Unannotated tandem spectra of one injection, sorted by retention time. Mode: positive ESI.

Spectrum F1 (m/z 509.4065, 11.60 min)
172.0962	11
327.1466	9
445.2575	8
463.2632	8
465.2602	10
473.2466	36
474.3023	20
490.2924	9
491.2651	100
492.2589	23

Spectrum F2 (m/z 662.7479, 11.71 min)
218.1199	13
336.1524	78
337.0991	12
354.1142	7
449.2143	23
543.3096	20
549.2546	100
550.2346	17
551.2650	11
645.3198	8

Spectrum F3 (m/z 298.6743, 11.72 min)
129.8965	51
185.0096	91
189.0414	49
195.1271	100
242.0531	64
243.0218	97
270.3035	54
278.2407	64
279.1482	68
280.1729	95

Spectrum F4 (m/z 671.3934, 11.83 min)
310.0596	57
311.0334	12
332.1008	41
341.0762	100
342.1099	14
610.2222	45
611.1605	20
651.3286	16
653.3317	25
654.3543	12

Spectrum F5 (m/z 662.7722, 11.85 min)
336.1592	37
481.2008	22
495.2709	15
543.3612	100
544.3270	29
549.2832	31
551.2573	37
643.3054	22
644.4078	22
645.3522	16

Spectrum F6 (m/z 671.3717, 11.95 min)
383.2041	7
413.2410	23
481.3816	20
483.3675	16
613.2357	7
635.3263	9
651.3395	18
652.4468	100
653.4033	71
654.3247	42

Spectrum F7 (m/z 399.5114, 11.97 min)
135.1333	25
148.9591	25
237.1961	27
284.3306	27
285.2584	58
296.0795	27
298.9902	25
311.3185	39
380.2632	66
381.2253	100

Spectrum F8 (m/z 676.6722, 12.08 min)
218.1224	13
336.1567	93
337.1335	15
350.1607	44
354.1447	15
449.2343	15
463.2682	30
549.2691	49
563.2811	100
564.2635	25

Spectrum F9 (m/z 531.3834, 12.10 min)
272.1440	33
349.1511	25
411.2222	25
467.2651	23
511.3433	31
511.9335	23
512.2684	100
513.0956	29
514.2131	22
515.2048	60

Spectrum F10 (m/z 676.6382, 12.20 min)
218.0442	15
336.1277	89
337.1343	20
350.1536	51
463.2517	47
481.2348	18
549.2367	45
550.2571	16
563.2521	100
564.2649	27

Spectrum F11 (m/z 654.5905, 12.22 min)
196.1039	94
210.1676	77
314.9938	66
441.2131	45
459.2132	100
541.2493	41
635.3396	90
636.3618	74
637.2681	61
638.4661	66

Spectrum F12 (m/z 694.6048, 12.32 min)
423.1884	59
505.2662	40
519.4294	35
524.2400	43
571.2537	37
674.3005	42
676.3569	100
691.2380	75
691.4602	54
692.3208	62

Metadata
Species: Fungi
Acquired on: amaZon X
Preparation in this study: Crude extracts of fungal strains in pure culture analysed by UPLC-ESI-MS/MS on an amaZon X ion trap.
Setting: root endosphere isolate
Method: UPLC-ESI-MS/MS, amaZon X
Material: crude extract of pure fungal culture
Title: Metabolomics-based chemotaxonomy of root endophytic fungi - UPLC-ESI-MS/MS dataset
